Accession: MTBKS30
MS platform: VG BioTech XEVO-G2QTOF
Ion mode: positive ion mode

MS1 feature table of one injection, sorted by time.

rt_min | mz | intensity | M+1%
3.76 | 235.177 | 1.2e2 | -
3.76 | 130.970 | 3.3e2 | -
3.76 | 433.142 | 2.9e2 | -
3.76 | 365.130 | 2.1e2 | -
3.76 | 179.107 | 1.1e2 | -
3.77 | 137.095 | 2.3e2 | -
3.77 | 757.447 | 2.2e2 | -
3.77 | 141.956 | 1.8e2 | -
3.77 | 758.436 | 1.1e2 | -
3.78 | 130.049 | 2.0e2 | -
3.78 | 102.034 | 1.5e2 | -
3.78 | 425.159 | 1.2e2 | -
3.78 | 207.135 | 2.4e2 | -
3.78 | 433.153 | 1.6e2 | -
3.78 | 549.171 | 1.4e2 | -
3.78 | 412.209 | 1.3e2 | -
3.78 | 226.171 | 1.1e2 | -
3.78 | 186.955 | 3.4e2 | -
3.78 | 207.140 | 2.9e2 | -
3.78 | 163.041 | 1.7e2 | -
3.78 | 412.221 | 1.7e2 | -
3.78 | 129.092 | 1.6e2 | -
3.79 | 197.115 | 2.0e2 | -
3.79 | 170.117 | 1.3e2 | -
3.79 | 189.126 | 1.6e2 | -
3.80 | 167.104 | 1.7e2 | -
3.80 | 184.986 | 2.1e2 | -
3.81 | 377.127 | 1.3e2 | -
3.81 | 163.046 | 1.1e2 | -
3.81 | 199.989 | 2.3e2 | -
3.81 | 164.068 | 2.0e2 | -
3.81 | 934.270 | 3.2e2 | -
3.81 | 181.120 | 1.3e2 | -
3.82 | 197.116 | 2.7e2 | -
3.82 | 89.506 | 1.4e2 | -
3.82 | 184.990 | 1.2e2 | -
3.82 | 128.950 | 3.1e2 | -
3.82 | 154.992 | 1.5e2 | -
3.82 | 154.990 | 2.8e2 | -
3.82 | 167.107 | 1.6e2 | -
3.83 | 169.122 | 1.3e2 | -
3.83 | 293.103 | 1.1e2 | -
3.83 | 182.986 | 2.4e2 | -
3.83 | 171.151 | 1.6e2 | -
3.84 | 567.186 | 2.1e2 | -
3.84 | 148.060 | 1.2e2 | -
3.84 | 154.161 | 2.1e2 | -
3.84 | 171.989 | 1.7e2 | -
3.84 | 567.178 | 1.5e2 | -
3.86 | 233.117 | 2.8e2 | -
3.86 | 111.983 | 1.2e2 | -
3.87 | 365.140 | 2.5e2 | -
3.87 | 648.223 | 2.4e2 | -
3.87 | 171.994 | 1.7e2 | -
3.87 | 163.112 | 1.5e2 | -
3.87 | 606.276 | 1.2e2 | -
3.87 | 648.214 | 3.5e2 | -
3.87 | 225.148 | 3.2e2 | -
3.87 | 181.121 | 1.9e2 | -
3.88 | 631.203 | 1.6e2 | -
3.88 | 169.973 | 1.5e2 | -
3.88 | 153.130 | 1.5e2 | -
3.88 | 190.957 | 1.4e2 | -
3.88 | 123.079 | 2.1e2 | -
3.89 | 183.099 | 1.5e2 | -
3.89 | 664.080 | 1.3e2 | -
3.90 | 154.986 | 1.7e2 | -
3.91 | 325.056 | 3.5e2 | -
3.91 | 614.151 | 1.5e2 | -
3.91 | 141.956 | 1.2e2 | -
3.91 | 630.631 | 1.2e2 | -
3.91 | 155.106 | 1.2e2 | -
3.92 | 665.083 | 3.0e2 | -
3.92 | 1274.228 | 2.1e2 | -
3.92 | 227.164 | 1.3e2 | -
3.93 | 325.059 | 3.0e2 | -
3.93 | 171.991 | 1.8e2 | -
3.93 | 518.022 | 1.2e2 | -
3.93 | 197.116 | 1.2e2 | -
3.94 | 519.028 | 1.7e2 | -
3.94 | 342.209 | 1.4e2 | -
3.95 | 370.245 | 2.6e2 | -
3.95 | 182.982 | 1.7e2 | -
3.95 | 159.963 | 1.1e2 | -
3.96 | 147.072 | 1.5e2 | -
3.96 | 903.504 | 1.1e2 | -
3.97 | 649.211 | 2.0e2 | -
3.97 | 113.962 | 1.5e2 | -
3.97 | 595.371 | 1.3e2 | -
3.97 | 757.409 | 1.2e2 | -
3.98 | 163.060 | 2.6e2 | -
3.98 | 811.267 | 1.3e2 | -
3.98 | 171.995 | 2.1e2 | -
3.98 | 811.296 | 1.5e2 | -
4.01 | 594.380 | 3.1e2 | -
4.01 | 145.051 | 2.2e2 | -
4.01 | 917.483 | 1.6e2 | -
4.01 | 121.101 | 1.1e2 | -
4.01 | 127.042 | 1.1e2 | -
4.02 | 812.336 | 1.2e2 | -
